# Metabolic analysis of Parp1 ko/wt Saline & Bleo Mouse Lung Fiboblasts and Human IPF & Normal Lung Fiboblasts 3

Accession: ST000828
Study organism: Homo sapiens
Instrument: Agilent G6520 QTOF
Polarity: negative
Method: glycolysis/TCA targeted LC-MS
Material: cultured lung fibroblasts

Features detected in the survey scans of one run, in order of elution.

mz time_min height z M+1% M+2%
877.083 9.46 6.3e2 - - -
231.134 9.46 6.3e2 - - -
789.032 9.47 1.2e3 - - -
773.056 9.47 9.5e2 - - -
1124.125 9.47 9.2e2 - - -
1001.112 9.47 7.5e2 - - -
387.014 9.47 6.0e2 - - -
875.095 9.49 1.6e3 - - -
897.061 9.49 6.6e2 - - -
539.002 9.51 1.6e3 - - -
242.175 9.51 8.9e2 - - -
1021.090 9.51 8.9e2 - - -
396.017 9.51 7.6e2 - - -
1000.106 9.52 6.6e2 - - -
772.062 9.52 6.5e2 - - -
603.956 9.52 6.3e2 - - -
934.023 9.52 6.2e2 - - -
646.045 9.54 1.3e3 - - -
273.130 9.56 1.0e3 - - -
303.234 9.56 7.7e2 - - -
793.036 9.56 6.6e2 - - -
664.013 9.56 5.9e2 - - -
305.022 9.59 1.2e3 - - -
299.003 9.59 1.0e3 - - -
574.961 9.59 8.6e2 - - -
357.929 9.59 7.9e2 - - -
934.033 9.59 6.2e2 - - -
242.177 9.61 1.0e3 - - -
179.054 9.61 8.2e2 - - -
558.986 9.62 1.4e3 - - -
433.972 9.62 1.0e3 - - -
417.074 9.62 6.0e2 - - -
273.000 9.64 1.3e3 - - -
281.016 9.66 7.2e2 - - -
1008.012 9.67 7.9e2 - - -
179.052 9.71 5.9e2 - - -
197.938 9.72 1.0e3 - - -
241.118 9.72 8.8e2 - - -
183.962 9.72 8.6e2 - - -
999.022 9.72 6.5e2 - - -
